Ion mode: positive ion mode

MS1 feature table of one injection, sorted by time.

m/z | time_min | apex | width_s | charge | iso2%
128.950 | 8.17 | 2.7e1 | 17 | - | -
133.974 | 8.18 | 5.2e1 | 12 | - | -
187.921 | 8.19 | 3.3e1 | 9 | - | -
188.970 | 8.19 | 2.4e1 | 9 | - | -
184.923 | 8.19 | 2.4e1 | 14 | - | -
147.930 | 8.19 | 8.6e1 | 7 | - | -
391.283 | 8.20 | 2.3e1 | 7 | - | -
443.263 | 8.21 | 3.9e1 | 12 | - | -
228.190 | 8.23 | 7.5e1 | 11 | - | -
178.988 | 8.23 | 5.2e1 | 51 | - | -
124.961 | 8.23 | 2.6e1 | 31 | - | -
243.880 | 8.24 | 3.2e1 | 5 | - | -
114.958 | 8.24 | 3.4e1 | 16 | - | -
101.072 | 8.25 | 2.9e1 | 10 | - | -
119.959 | 8.26 | 3.6e1 | 8 | - | -
126.965 | 8.26 | 2.7e1 | 24 | - | -
186.977 | 8.27 | 6.8e1 | 18 | - | -
182.959 | 8.27 | 6.5e1 | 23 | - | -
142.988 | 8.28 | 4.5e1 | 13 | - | -
158.154 | 8.30 | 2.7e1 | 5 | - | -
153.957 | 8.30 | 2.5e1 | 14 | - | -
114.955 | 8.30 | 3.8e1 | 6 | - | -
158.151 | 8.30 | 3.0e1 | 9 | - | -
199.131 | 8.30 | 2.8e1 | 8 | - | -
181.119 | 8.31 | 8.5e1 | 10 | 1 | -
133.932 | 8.32 | 3.3e1 | 6 | - | -
106.904 | 8.32 | 2.4e1 | 9 | - | -
141.956 | 8.33 | 5.5e1 | 16 | - | -
187.924 | 8.34 | 3.6e1 | 3 | - | -
151.096 | 8.35 | 2.6e1 | 4 | - | -
108.513 | 8.35 | 2.9e1 | 14 | - | -
111.518 | 8.36 | 5.6e1 | 10 | - | -
100.957 | 8.36 | 4.0e1 | 42 | - | -
116.966 | 8.36 | 2.6e1 | 7 | - | -
112.515 | 8.36 | 2.5e1 | 9 | - | -
267.892 | 8.36 | 2.4e1 | 8 | - | -
281.168 | 8.39 | 9.7e1 | 11 | - | -
100.954 | 8.40 | 3.2e1 | 9 | - | -
185.924 | 8.40 | 3.1e1 | 7 | - | -
141.982 | 8.40 | 3.0e1 | 3 | - | -
137.963 | 8.41 | 7.1e1 | 42 | - | -
174.956 | 8.41 | 3.0e1 | 18 | - | -
125.966 | 8.41 | 5.5e1 | 4 | - | -
297.078 | 8.41 | 2.9e1 | 3 | - | -
114.956 | 8.42 | 3.9e1 | 6 | - | -
139.986 | 8.44 | 7.1e1 | 34 | - | -
102.091 | 8.44 | 2.5e1 | 44 | - | -
106.907 | 8.44 | 2.4e1 | 27 | - | -
142.988 | 8.45 | 4.0e1 | 4 | - | -
141.985 | 8.45 | 2.8e1 | 4 | - | -
116.965 | 8.46 | 3.0e1 | 5 | - | -
267.891 | 8.46 | 2.3e1 | 5 | - | -
187.924 | 8.46 | 3.0e1 | 7 | - | -
186.977 | 8.47 | 7.8e1 | 9 | - | -
243.881 | 8.47 | 3.7e1 | 6 | - | -
153.958 | 8.48 | 3.0e1 | 10 | - | -
699.323 | 8.48 | 2.8e1 | 6 | 1 | -
313.899 | 8.49 | 2.6e1 | 4 | - | -
391.277 | 8.49 | 2.5e1 | 7 | - | -
133.933 | 8.50 | 3.0e1 | 5 | - | -
141.958 | 8.52 | 6.0e1 | 6 | - | -
187.920 | 8.52 | 3.3e1 | 11 | - | -
699.310 | 8.52 | 2.3e1 | 4 | - | -
186.978 | 8.55 | 6.3e1 | 10 | - | -
100.960 | 8.55 | 3.1e1 | 4 | - | -
106.904 | 8.55 | 2.4e1 | 5 | - | -
116.959 | 8.56 | 2.6e1 | 5 | - | -
182.959 | 8.57 | 6.1e1 | 9 | - | -
220.166 | 8.59 | 9.1e1 | 12 | - | -
140.993 | 8.59 | 8.8e1 | 37 | - | -
221.169 | 8.59 | 3.9e1 | 4 | - | -
133.977 | 8.59 | 3.6e1 | 5 | - | -
156.990 | 8.61 | 2.8e1 | 19 | - | -
141.955 | 8.63 | 4.6e1 | 16 | - | -
187.922 | 8.64 | 4.1e1 | 29 | - | -
243.881 | 8.64 | 3.5e1 | 16 | - | -
329.273 | 8.64 | 3.1e1 | 13 | - | -
113.014 | 8.65 | 2.7e1 | 16 | - | -
114.956 | 8.66 | 4.6e1 | 12 | - | -
185.923 | 8.66 | 2.3e1 | 15 | - | -
106.905 | 8.68 | 2.6e1 | 16 | - | -
114.959 | 8.70 | 3.6e1 | 3 | - | -
153.958 | 8.70 | 2.5e1 | 16 | - | -
488.649 | 8.71 | 2.3e1 | 11 | - | -
119.958 | 8.73 | 2.6e1 | 16 | - | -
288.282 | 8.73 | 7.9e1 | 9 | - | -
141.981 | 8.73 | 2.7e1 | 4 | - | -
297.082 | 8.73 | 2.5e1 | 8 | - | -
267.888 | 8.73 | 2.3e1 | 5 | - | -
142.985 | 8.77 | 3.3e1 | 4 | - | -
133.929 | 8.77 | 3.3e1 | 58 | - | -
124.959 | 8.77 | 2.9e1 | 5 | - | -
128.951 | 8.77 | 2.5e1 | 11 | - | -
125.963 | 8.78 | 6.1e1 | 36 | - | -
174.958 | 8.78 | 3.0e1 | 13 | - | -
140.990 | 8.79 | 8.7e1 | 13 | - | -
182.960 | 8.79 | 6.7e1 | 15 | - | -
108.962 | 8.79 | 3.1e1 | 19 | - | -
126.963 | 8.79 | 2.9e1 | 16 | - | -
110.976 | 8.79 | 2.5e1 | 18 | - | -
186.975 | 8.80 | 7.4e1 | 24 | - | -
297.075 | 8.80 | 3.2e1 | 4 | - | -
187.925 | 8.80 | 3.2e1 | 4 | - | -
141.956 | 8.81 | 5.7e1 | 15 | - | -
313.900 | 8.81 | 2.9e1 | 8 | - | -
140.950 | 8.83 | 8.6e1 | 7 | - | -
139.985 | 8.83 | 7.5e1 | 41 | - | -
100.958 | 8.83 | 4.1e1 | 22 | - | -
184.924 | 8.83 | 2.4e1 | 15 | - | -
158.960 | 8.84 | 6.6e1 | 53 | - | -
174.955 | 8.85 | 3.1e1 | 10 | - | -
124.960 | 8.85 | 2.4e1 | 4 | - | -
135.926 | 8.87 | 2.8e1 | 12 | - | -
116.965 | 8.90 | 2.3e1 | 3 | - | -
297.076 | 8.91 | 2.6e1 | 5 | - | -
142.984 | 8.92 | 3.5e1 | 6 | - | -
185.921 | 8.93 | 2.4e1 | 12 | - | -
141.955 | 8.95 | 4.8e1 | 6 | - | -
102.127 | 8.95 | 2.8e1 | 26 | - | -
108.514 | 8.96 | 2.5e1 | 44 | - | -
267.890 | 8.97 | 2.4e1 | 2 | - | -
135.970 | 8.98 | 2.3e1 | 5 | - | -
133.931 | 8.99 | 3.8e1 | 17 | - | -
106.905 | 8.99 | 2.3e1 | 6 | - | -
137.963 | 9.00 | 6.1e1 | 92 | - | -
119.958 | 9.00 | 2.7e1 | 5 | - | -
297.082 | 9.00 | 2.6e1 | 5 | - | -
102.090 | 9.00 | 2.4e1 | 9 | - | -
114.956 | 9.01 | 4.2e1 | 49 | - | -
149.021 | 9.01 | 9.7e1 | 20 | - | -
156.986 | 9.01 | 3.2e1 | 3 | - | -
149.931 | 9.06 | 1.0e2 | 109 | - | -
289.287 | 9.06 | 4.3e1 | 8 | - | -
141.983 | 9.06 | 3.3e1 | 8 | - | -
153.958 | 9.06 | 2.7e1 | 26 | - | -
481.659 | 9.07 | 8.9e1 | 24 | 2 | -
142.989 | 9.07 | 4.0e1 | 11 | - | -
187.925 | 9.08 | 3.3e1 | 8 | - | -
106.906 | 9.09 | 2.8e1 | 9 | - | -
135.927 | 9.09 | 2.4e1 | 6 | - | -
277.178 | 9.10 | 3.2e1 | 13 | - | -
140.993 | 9.11 | 8.8e1 | 19 | - | -
113.014 | 9.12 | 3.1e1 | 8 | - | -
482.664 | 9.12 | 2.4e1 | 11 | - | -
277.173 | 9.12 | 3.0e1 | 8 | - | -
102.091 | 9.13 | 2.6e1 | 3 | - | -
100.956 | 9.14 | 3.1e1 | 4 | - | -
133.932 | 9.15 | 4.2e1 | 4 | - | -
297.077 | 9.15 | 2.7e1 | 6 | - | -
108.961 | 9.16 | 2.7e1 | 39 | - | -
149.932 | 9.18 | 8.4e1 | 9 | - | -
133.928 | 9.22 | 3.2e1 | 3 | - | -
178.988 | 9.23 | 5.3e1 | 33 | - | -
243.880 | 9.23 | 5.2e1 | 36 | - | -
119.956 | 9.23 | 3.2e1 | 15 | - | -
141.952 | 9.25 | 3.2e1 | 6 | - | -
186.976 | 9.28 | 7.3e1 | 12 | - | -
141.980 | 9.28 | 4.2e1 | 14 | - | -
140.951 | 9.30 | 8.4e1 | 33 | - | -
125.964 | 9.30 | 5.5e1 | 101 | - | -
184.925 | 9.30 | 2.4e1 | 5 | - | -
156.988 | 9.31 | 3.0e1 | 12 | - | -
142.985 | 9.32 | 4.9e1 | 10 | - | -
141.984 | 9.32 | 3.9e1 | 6 | - | -
174.956 | 9.32 | 2.9e1 | 12 | - | -
245.876 | 9.33 | 2.4e1 | 7 | - | -
116.957 | 9.33 | 2.3e1 | 3 | - | -
482.157 | 9.34 | 3.0e1 | 7 | 2 | -
327.004 | 9.34 | 2.8e1 | 5 | - | -
187.921 | 9.37 | 3.7e1 | 21 | - | -
328.999 | 9.37 | 2.3e1 | 13 | - | -
100.955 | 9.39 | 3.4e1 | 7 | - | -
140.990 | 9.39 | 9.1e1 | 13 | - | -
112.514 | 9.39 | 3.1e1 | 15 | - | -
326.997 | 9.41 | 2.4e1 | 8 | - | -
391.276 | 9.42 | 2.6e1 | 6 | - | -
140.994 | 9.44 | 8.2e1 | 17 | - | -
297.078 | 9.45 | 3.3e1 | 16 | - | -
178.989 | 9.46 | 4.8e1 | 32 | - | -
106.907 | 9.46 | 2.7e1 | 13 | - | -
140.991 | 9.47 | 8.9e1 | 11 | - | -
147.932 | 9.49 | 9.7e1 | 85 | - | -
156.985 | 9.50 | 2.7e1 | 5 | - | -
141.980 | 9.50 | 3.3e1 | 7 | - | -
186.974 | 9.51 | 6.5e1 | 3 | - | -
133.974 | 9.52 | 4.7e1 | 6 | - | -
135.925 | 9.52 | 2.4e1 | 30 | - | -
119.958 | 9.54 | 2.6e1 | 7 | - | -
126.962 | 9.54 | 2.3e1 | 7 | - | -
139.986 | 9.55 | 7.7e1 | 62 | - | -
245.878 | 9.55 | 3.4e1 | 13 | - | -
102.092 | 9.55 | 2.5e1 | 4 | - | -
317.280 | 9.55 | 2.4e1 | 3 | - | -
100.954 | 9.56 | 2.4e1 | 6 | - | -
328.998 | 9.56 | 2.3e1 | 6 | - | -
114.957 | 9.57 | 3.7e1 | 32 | - | -
182.958 | 9.58 | 5.7e1 | 4 | - | -
100.957 | 9.61 | 3.2e1 | 4 | - | -
156.990 | 9.61 | 2.8e1 | 14 | - | -
116.963 | 9.62 | 3.1e1 | 4 | - | -
